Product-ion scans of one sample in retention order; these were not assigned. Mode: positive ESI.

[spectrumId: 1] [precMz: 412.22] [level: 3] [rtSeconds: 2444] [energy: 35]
# mass  intensity
230.035  16
286.106  100
289.967  5
308.064  31
332.545  3
338.129  29
352.253  9
358.433  3
366.142  4
376.230  7
394.051  14
END

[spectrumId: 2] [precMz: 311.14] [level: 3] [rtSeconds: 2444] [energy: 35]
# mass  intensity
108.947  10
134.886  3
149.086  8
163.098  9
196.011  3
207.297  4
235.071  3
247.246  7
265.004  5
274.892  11
293.245  100
END

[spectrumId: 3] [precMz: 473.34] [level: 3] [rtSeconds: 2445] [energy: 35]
# mass  intensity
185.200  10
283.266  7
291.234  5
301.113  9
311.237  26
312.111  14
329.174  16
343.323  8
347.211  9
359.041  12
411.337  10
425.275  18
437.218  24
455.122  100
END

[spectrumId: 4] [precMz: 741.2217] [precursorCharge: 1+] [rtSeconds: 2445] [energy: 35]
# mass  intensity
287.139  100
433.061  30
449.089  36
475.260  14
542.587  12
594.781  34
607.212  11
625.441  54
626.517  21
669.101  15
722.258  28
723.348  44
726.006  27
727.552  18
END

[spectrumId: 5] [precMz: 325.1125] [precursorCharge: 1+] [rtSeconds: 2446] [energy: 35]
# mass  intensity
127.094  5
144.813  5
162.924  9
253.015  7
258.731  12
264.899  3
268.222  34
269.190  44
270.924  20
288.787  100
307.084  14
END

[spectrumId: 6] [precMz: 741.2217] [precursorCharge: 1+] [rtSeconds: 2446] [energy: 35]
# mass  intensity
287.230  34
288.258  36
415.299  34
449.320  32
450.263  36
496.345  69
560.352  51
580.329  39
596.215  100
625.245  50
706.322  39
723.169  45
724.330  46
726.251  63
END

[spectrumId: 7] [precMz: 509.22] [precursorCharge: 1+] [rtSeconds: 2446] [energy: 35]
# mass  intensity
277.867  5
311.231  10
329.147  13
330.380  5
347.233  18
373.409  4
403.051  6
419.900  6
420.504  4
472.705  13
473.570  6
490.572  31
491.249  100
502.325  13
END

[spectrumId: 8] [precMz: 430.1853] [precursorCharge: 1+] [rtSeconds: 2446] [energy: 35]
# mass  intensity
326.065  25
327.215  100
369.002  4
395.307  3
413.286  37
END

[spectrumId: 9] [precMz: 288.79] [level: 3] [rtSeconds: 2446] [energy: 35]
# mass  intensity
210.997  62
245.476  39
247.153  75
259.321  77
270.853  81
271.563  100
END

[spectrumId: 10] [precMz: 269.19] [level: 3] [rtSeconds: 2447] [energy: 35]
# mass  intensity
212.167  23
213.098  100
253.092  6
END

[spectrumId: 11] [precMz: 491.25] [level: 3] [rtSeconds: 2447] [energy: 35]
# mass  intensity
173.017  14
238.107  10
311.266  20
320.367  10
329.104  17
347.218  47
409.578  10
413.242  36
433.789  11
437.168  51
445.288  10
455.259  16
463.630  31
473.316  100
END

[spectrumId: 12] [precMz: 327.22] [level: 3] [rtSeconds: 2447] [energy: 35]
# mass  intensity
281.187  15
283.218  37
309.183  100
END

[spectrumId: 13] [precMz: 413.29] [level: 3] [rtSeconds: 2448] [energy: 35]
# mass  intensity
230.030  16
231.100  10
251.164  23
286.164  57
287.094  79
305.259  14
308.167  12
309.064  30
323.235  11
337.102  17
367.285  27
369.491  22
377.311  14
395.164  100
END

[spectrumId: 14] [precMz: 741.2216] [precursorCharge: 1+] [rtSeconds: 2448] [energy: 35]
# mass  intensity
287.136  100
379.190  8
433.139  23
449.095  18
475.088  8
559.277  9
577.148  12
578.848  18
595.073  52
618.990  9
625.443  34
704.297  8
722.525  12
723.217  8
END

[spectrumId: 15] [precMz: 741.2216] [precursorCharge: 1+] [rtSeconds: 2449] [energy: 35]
# mass  intensity
287.285  69
288.174  51
431.167  21
449.119  21
450.148  41
474.350  33
497.174  22
580.245  23
596.085  85
626.140  81
669.520  19
706.195  25
720.859  94
724.266  100
END

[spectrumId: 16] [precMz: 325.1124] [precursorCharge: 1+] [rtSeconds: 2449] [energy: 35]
# mass  intensity
144.920  7
162.987  7
216.849  3
246.943  4
253.092  6
258.994  11
268.141  92
269.248  38
271.053  23
288.831  100
307.071  18
END

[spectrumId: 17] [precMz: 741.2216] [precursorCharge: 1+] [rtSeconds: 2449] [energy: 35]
# mass  intensity
287.107  73
361.326  14
402.348  23
445.158  24
448.872  100
501.281  12
579.062  17
581.187  43
595.889  41
651.120  52
659.752  37
669.305  62
725.543  36
END

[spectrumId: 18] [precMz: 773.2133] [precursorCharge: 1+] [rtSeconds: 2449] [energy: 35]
# mass  intensity
302.855  71
449.108  28
456.538  100
465.317  45
593.026  16
611.081  56
619.995  84
622.531  20
656.959  17
668.943  9
704.410  99
729.135  35
743.682  9
755.599  38
END

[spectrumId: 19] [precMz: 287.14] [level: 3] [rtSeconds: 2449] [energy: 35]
# mass  intensity
153.006  53
165.019  29
196.852  29
213.345  37
241.026  100
259.110  38
END

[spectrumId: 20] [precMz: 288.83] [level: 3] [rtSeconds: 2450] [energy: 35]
# mass  intensity
144.751  38
229.155  100
END

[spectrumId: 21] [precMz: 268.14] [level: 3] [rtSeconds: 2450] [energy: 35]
# mass  intensity
212.138  100
252.321  10
END

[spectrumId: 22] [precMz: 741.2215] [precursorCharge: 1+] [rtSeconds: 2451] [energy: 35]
# mass  intensity
287.096  67
288.155  100
433.197  17
434.148  39
449.140  26
450.475  21
560.418  20
595.448  35
596.134  95
626.536  21
688.030  25
706.297  41
716.533  18
724.236  66
END

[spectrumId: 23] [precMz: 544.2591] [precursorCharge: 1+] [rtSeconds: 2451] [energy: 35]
# mass  intensity
311.134  5
364.327  5
365.189  4
375.096  7
454.716  5
472.966  6
485.467  4
491.062  95
500.137  6
508.604  38
509.213  100
519.789  5
523.626  8
526.380  19
END

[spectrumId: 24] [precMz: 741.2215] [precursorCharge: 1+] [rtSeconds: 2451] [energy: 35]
# mass  intensity
448.740  22
543.489  34
579.258  29
591.385  27
597.294  59
599.204  31
644.466  25
653.201  47
671.459  35
689.474  36
706.375  22
724.688  38
725.493  37
733.058  100
END

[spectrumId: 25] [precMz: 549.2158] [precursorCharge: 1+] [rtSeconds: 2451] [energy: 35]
# mass  intensity
369.214  4
387.219  65
388.303  6
429.283  14
459.200  91
460.346  14
489.267  44
490.371  11
513.377  4
531.419  100
532.350  9
END

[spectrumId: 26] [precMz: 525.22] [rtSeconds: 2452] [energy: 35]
# mass  intensity
345.173  11
406.378  15
435.362  7
441.467  7
465.311  9
467.195  13
479.260  5
489.222  8
493.459  10
506.365  7
507.330  100
508.299  18
513.304  34
516.396  37
END

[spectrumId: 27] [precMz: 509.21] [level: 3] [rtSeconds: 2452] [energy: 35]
# mass  intensity
473.530  100
END

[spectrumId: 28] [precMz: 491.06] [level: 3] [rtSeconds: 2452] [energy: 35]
# mass  intensity
148.725  58
455.443  73
473.153  100
END

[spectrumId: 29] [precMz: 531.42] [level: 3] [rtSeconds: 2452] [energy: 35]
# mass  intensity
267.242  13
326.985  16
369.011  25
387.341  100
388.412  26
441.256  65
442.321  11
452.970  13
465.352  12
471.048  57
472.327  22
501.139  22
502.350  14
513.194  70
END

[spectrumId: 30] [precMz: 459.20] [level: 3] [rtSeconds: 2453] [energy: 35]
# mass  intensity
297.256  22
327.079  8
339.295  7
369.254  12
387.211  100
388.571  3
399.214  38
441.259  31
END

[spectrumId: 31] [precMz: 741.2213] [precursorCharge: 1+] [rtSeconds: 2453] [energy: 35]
# mass  intensity
288.143  18
451.490  16
553.521  15
563.163  20
591.532  16
596.885  31
623.439  18
627.029  19
688.622  17
707.493  18
723.988  18
725.167  100
726.455  35
733.783  36
END

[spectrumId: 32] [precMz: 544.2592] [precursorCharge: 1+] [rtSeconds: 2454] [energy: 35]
# mass  intensity
244.308  5
276.822  8
454.072  12
455.209  7
460.318  6
478.886  10
484.272  5
491.038  100
494.040  5
500.526  6
508.590  57
509.206  71
526.236  53
532.136  16
END

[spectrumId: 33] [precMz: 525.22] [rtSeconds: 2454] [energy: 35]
# mass  intensity
273.790  11
318.182  20
335.216  11
345.260  21
363.254  23
435.354  14
443.815  15
464.410  8
482.478  8
489.301  8
507.270  100
507.986  25
516.423  10
517.100  15
END

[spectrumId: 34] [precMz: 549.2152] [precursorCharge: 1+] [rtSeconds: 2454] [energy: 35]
# mass  intensity
357.326  5
369.363  13
385.948  5
387.230  47
388.176  10
401.171  5
417.486  9
441.286  12
459.302  64
460.379  9
489.302  34
490.183  8
531.334  100
532.312  12
END

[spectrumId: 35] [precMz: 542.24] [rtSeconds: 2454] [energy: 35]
# mass  intensity
263.933  5
325.992  7
410.796  12
421.754  8
431.705  22
458.253  15
470.518  11
497.054  7
524.339  100
533.290  14
END

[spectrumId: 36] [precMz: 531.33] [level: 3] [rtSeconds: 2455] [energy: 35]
# mass  intensity
297.216  5
327.214  4
369.216  28
370.168  4
387.249  100
411.333  10
412.566  6
441.277  49
442.495  5
460.253  4
471.243  31
472.251  7
513.214  57
514.522  5
END

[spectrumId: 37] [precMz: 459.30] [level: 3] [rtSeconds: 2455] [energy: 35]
# mass  intensity
225.226  5
297.279  100
327.204  32
339.332  20
369.125  11
387.381  61
399.269  29
441.378  38
443.559  15
END

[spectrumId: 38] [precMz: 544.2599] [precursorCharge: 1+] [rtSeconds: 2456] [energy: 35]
# mass  intensity
311.353  6
346.900  9
390.460  4
424.270  5
473.009  23
490.227  18
491.234  100
509.272  80
510.710  6
525.363  24
526.313  36
527.080  6
535.081  4
535.730  7
END

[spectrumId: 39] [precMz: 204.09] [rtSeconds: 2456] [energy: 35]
# mass  intensity
95.906  14
113.927  64
126.017  17
126.964  3
138.007  28
144.041  10
145.027  3
149.976  7
155.987  25
167.891  100
186.017  37
187.079  4
195.143  5
END

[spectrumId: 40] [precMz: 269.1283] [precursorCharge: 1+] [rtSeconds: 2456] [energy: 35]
# mass  intensity
197.007  9
251.134  100
END

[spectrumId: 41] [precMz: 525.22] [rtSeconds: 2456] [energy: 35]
# mass  intensity
242.219  21
284.269  64
323.347  25
345.392  44
363.237  16
405.371  42
442.240  14
468.370  39
493.095  52
496.198  15
507.111  80
512.807  32
515.626  100
516.383  37
END

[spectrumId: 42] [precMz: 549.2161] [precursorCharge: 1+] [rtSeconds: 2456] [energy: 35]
# mass  intensity
369.159  11
385.386  3
387.251  82
388.307  8
429.369  25
459.302  83
460.333  10
471.414  5
489.293  45
490.429  15
513.417  10
531.299  100
532.469  10
END

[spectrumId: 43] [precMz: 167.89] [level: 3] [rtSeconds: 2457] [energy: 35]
# mass  intensity
109.994  100
126.047  96
126.991  22
137.908  29
140.079  8
149.941  67
END

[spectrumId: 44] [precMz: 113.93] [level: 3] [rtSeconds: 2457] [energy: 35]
# mass  intensity
95.934  100
END

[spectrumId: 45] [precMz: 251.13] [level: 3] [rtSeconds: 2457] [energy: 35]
# mass  intensity
181.253  6
182.126  19
183.057  4
195.037  8
197.150  84
207.097  5
208.042  5
219.070  20
220.077  31
221.112  77
223.126  41
233.096  100
249.159  5
END

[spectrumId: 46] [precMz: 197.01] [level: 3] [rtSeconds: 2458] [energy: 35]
# mass  intensity
167.158  100
169.026  17
185.227  17
END

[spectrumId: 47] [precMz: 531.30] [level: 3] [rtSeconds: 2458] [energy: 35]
# mass  intensity
327.439  12
368.909  59
387.134  100
441.471  34
471.473  23
483.671  30
495.109  14
501.272  42
513.316  46
END

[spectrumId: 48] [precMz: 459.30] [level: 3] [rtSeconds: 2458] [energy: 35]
# mass  intensity
176.025  20
297.358  50
327.111  6
369.205  37
387.287  100
399.326  31
441.480  11
442.494  61
END

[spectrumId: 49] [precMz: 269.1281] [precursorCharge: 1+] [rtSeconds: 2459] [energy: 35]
# mass  intensity
197.092  8
251.161  100
END

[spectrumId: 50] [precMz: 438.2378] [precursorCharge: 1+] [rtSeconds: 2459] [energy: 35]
# mass  intensity
146.970  17
204.043  100
204.996  5
218.052  10
221.084  6
274.196  7
275.198  18
292.231  92
293.259  4
318.225  10
420.308  19
421.263  34
END

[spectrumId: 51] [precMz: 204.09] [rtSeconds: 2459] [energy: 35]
# mass  intensity
95.950  18
113.884  50
122.035  3
125.982  25
126.949  3
138.081  36
143.991  13
145.057  5
150.047  12
156.048  12
167.998  100
186.055  49
END

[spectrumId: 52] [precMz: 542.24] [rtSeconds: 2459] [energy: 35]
# mass  intensity
245.032  16
311.047  30
330.069  11
369.125  9
434.335  27
439.143  14
454.426  22
458.405  9
461.380  12
488.389  20
493.468  11
507.505  13
524.360  100
525.358  18
END

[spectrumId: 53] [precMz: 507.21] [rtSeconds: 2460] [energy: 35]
# mass  intensity
309.292  22
327.117  51
341.070  17
345.166  100
362.164  19
381.724  17
417.231  26
422.373  18
423.112  23
448.427  23
453.323  18
471.041  57
488.831  100
489.445  52
END

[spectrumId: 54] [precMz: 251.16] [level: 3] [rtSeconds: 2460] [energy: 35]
# mass  intensity
182.048  15
183.084  9
195.116  11
197.039  91
206.128  5
207.155  6
208.192  7
219.080  28
220.077  37
221.081  97
221.918  5
223.102  40
233.111  100
249.087  5
END

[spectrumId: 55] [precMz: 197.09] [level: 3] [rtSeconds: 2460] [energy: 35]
# mass  intensity
167.245  100
168.954  66
185.134  73
END

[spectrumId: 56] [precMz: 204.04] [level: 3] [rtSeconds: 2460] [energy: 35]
# mass  intensity
146.962  100
END

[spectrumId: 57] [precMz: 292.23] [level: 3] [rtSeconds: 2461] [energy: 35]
# mass  intensity
155.020  6
203.424  4
204.086  18
218.084  5
221.051  11
274.200  4
275.284  100
END

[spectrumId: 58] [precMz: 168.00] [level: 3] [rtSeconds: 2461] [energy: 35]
# mass  intensity
98.781  4
109.983  100
122.215  8
126.028  60
126.906  20
137.887  17
140.079  3
150.001  96
END

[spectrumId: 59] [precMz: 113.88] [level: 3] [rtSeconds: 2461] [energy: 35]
# mass  intensity
95.904  100
END

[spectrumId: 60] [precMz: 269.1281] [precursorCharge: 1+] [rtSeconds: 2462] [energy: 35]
# mass  intensity
197.054  9
251.116  100
END

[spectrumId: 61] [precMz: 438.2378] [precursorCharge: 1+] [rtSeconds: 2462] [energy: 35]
# mass  intensity
147.015  13
203.030  7
204.050  96
218.149  9
274.090  8
275.215  19
292.241  100
293.234  3
318.310  6
420.283  22
421.402  40
END

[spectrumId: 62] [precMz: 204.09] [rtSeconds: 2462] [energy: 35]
# mass  intensity
95.892  17
96.862  3
113.968  69
126.015  23
138.027  34
143.943  8
150.028  7
155.896  25
162.062  4
167.949  100
186.008  35
195.065  4
END

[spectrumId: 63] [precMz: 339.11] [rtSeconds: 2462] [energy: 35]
# mass  intensity
147.014  100
321.230  7
END

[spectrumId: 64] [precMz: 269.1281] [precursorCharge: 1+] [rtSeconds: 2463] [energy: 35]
# mass  intensity
198.067  4
252.107  100
END

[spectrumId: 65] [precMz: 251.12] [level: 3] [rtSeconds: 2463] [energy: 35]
# mass  intensity
181.062  7
182.088  19
183.096  6
195.191  7
197.050  100
207.080  6
208.115  8
219.133  22
220.187  48
221.102  80
222.069  4
223.137  42
233.135  100
249.209  6
END

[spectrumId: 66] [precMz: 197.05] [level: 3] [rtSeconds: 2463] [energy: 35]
# mass  intensity
166.956  100
169.045  15
185.047  11
END

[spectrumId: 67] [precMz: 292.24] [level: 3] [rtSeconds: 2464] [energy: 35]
# mass  intensity
112.301  3
129.180  9
148.063  4
204.124  30
218.108  23
221.236  22
235.289  9
275.235  100
END

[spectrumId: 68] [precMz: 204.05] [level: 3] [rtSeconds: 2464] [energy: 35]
# mass  intensity
146.983  100
END

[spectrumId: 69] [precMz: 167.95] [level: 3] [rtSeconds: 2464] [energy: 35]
# mass  intensity
82.802  5
83.809  6
84.945  4
108.071  4
109.952  84
121.847  6
124.182  12
126.046  100
126.929  19
137.991  16
150.081  40
END

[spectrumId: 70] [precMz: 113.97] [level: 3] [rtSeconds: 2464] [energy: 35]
# mass  intensity
95.928  100
END

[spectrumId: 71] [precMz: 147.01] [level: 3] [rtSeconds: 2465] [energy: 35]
# mass  intensity
119.003  100
END

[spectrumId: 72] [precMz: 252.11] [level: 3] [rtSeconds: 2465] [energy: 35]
# mass  intensity
183.136  21
196.163  7
197.097  20
198.129  69
207.168  6
208.063  7
209.096  7
220.087  27
221.168  40
222.120  73
223.369  8
224.147  30
234.112  100
250.217  5
END

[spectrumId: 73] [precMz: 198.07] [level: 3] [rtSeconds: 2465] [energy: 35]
# mass  intensity
168.112  18
170.340  100
END

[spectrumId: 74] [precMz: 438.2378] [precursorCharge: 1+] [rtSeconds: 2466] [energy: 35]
# mass  intensity
146.970  12
204.074  94
218.177  8
221.051  6
274.215  6
275.277  12
292.284  100
318.323  9
420.234  17
421.313  41
END

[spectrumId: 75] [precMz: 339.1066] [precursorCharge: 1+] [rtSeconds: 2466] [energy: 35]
# mass  intensity
146.914  100
321.228  8
END

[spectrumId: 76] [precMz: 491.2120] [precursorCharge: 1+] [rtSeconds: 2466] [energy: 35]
# mass  intensity
185.030  8
280.993  4
293.189  19
311.186  58
329.091  32
347.189  31
397.463  7
400.931  9
419.094  9
437.163  16
455.071  39
473.122  100
474.173  4
482.361  8
END

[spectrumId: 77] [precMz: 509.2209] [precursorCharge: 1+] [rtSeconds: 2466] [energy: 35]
# mass  intensity
301.148  5
318.349  6
319.155  4
331.389  10
346.206  20
347.396  5
427.500  12
455.050  8
456.652  8
473.326  9
491.148  100
492.408  13
499.718  8
500.410  8
END

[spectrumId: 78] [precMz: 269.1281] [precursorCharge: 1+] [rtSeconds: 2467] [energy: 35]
# mass  intensity
197.046  3
198.122  6
252.125  100
END

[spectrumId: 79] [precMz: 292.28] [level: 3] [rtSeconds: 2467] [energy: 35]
# mass  intensity
112.159  10
146.156  7
204.210  17
218.087  15
221.037  13
235.094  5
275.268  100
END

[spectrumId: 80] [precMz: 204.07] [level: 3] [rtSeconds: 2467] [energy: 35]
# mass  intensity
146.961  100
END

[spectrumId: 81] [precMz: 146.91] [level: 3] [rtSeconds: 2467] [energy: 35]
# mass  intensity
118.939  100
END

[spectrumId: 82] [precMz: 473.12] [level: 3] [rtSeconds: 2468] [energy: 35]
# mass  intensity
136.981  20
231.052  37
283.386  37
311.294  50
325.245  23
348.359  23
383.222  30
455.389  100
END

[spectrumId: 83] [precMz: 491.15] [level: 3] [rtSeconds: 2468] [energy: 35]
# mass  intensity
168.211  13
210.307  10
293.138  19
301.470  11
311.240  40
327.069  11
329.275  37
347.068  16
387.226  14
425.428  23
437.115  19
447.283  18
461.158  18
473.266  100
END

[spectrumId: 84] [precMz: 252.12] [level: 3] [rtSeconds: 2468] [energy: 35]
# mass  intensity
182.126  7
183.020  11
184.022  8
196.138  9
197.040  20
198.130  66
207.352  4
209.151  5
220.149  22
221.071  41
222.109  72
224.176  40
234.161  100
250.178  10
END

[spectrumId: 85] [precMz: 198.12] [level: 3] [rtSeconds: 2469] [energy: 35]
# mass  intensity
170.280  100
END

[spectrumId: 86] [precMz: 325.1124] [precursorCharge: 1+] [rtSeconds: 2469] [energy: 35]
# mass  intensity
144.950  5
162.832  15
217.084  4
223.027  6
253.084  9
258.293  12
259.125  5
268.231  43
269.203  28
271.091  18
288.878  100
307.005  21
END

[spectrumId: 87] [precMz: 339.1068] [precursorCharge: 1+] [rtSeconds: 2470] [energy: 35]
# mass  intensity
146.963  100
321.272  5
END

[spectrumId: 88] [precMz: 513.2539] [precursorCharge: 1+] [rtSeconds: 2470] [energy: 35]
# mass  intensity
351.106  11
366.441  27
381.031  9
387.312  12
394.210  9
412.302  16
450.171  7
459.173  21
467.255  11
469.724  9
481.374  14
486.547  11
495.121  100
496.084  37
END

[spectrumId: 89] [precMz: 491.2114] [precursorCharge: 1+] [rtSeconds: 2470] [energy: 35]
# mass  intensity
293.174  5
311.164  22
329.043  45
346.966  5
351.175  8
356.305  6
376.007  5
383.082  10
437.075  10
452.777  16
455.199  13
458.245  8
458.876  9
473.183  100
END

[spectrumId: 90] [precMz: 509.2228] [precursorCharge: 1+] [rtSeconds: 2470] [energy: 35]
# mass  intensity
244.831  4
311.222  8
318.865  4
329.322  18
347.110  35
392.361  4
394.333  7
439.911  4
453.079  9
454.388  6
473.171  28
474.300  4
491.136  100
492.274  5
END

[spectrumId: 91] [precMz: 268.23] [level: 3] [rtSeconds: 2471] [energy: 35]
# mass  intensity
212.098  100
252.199  6
END

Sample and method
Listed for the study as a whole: food metagenome, blank sample
Acquired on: LTQ-FT (Thermo Fisher Scientific)
Sample: food: Honey; organism: food metagenome
Title: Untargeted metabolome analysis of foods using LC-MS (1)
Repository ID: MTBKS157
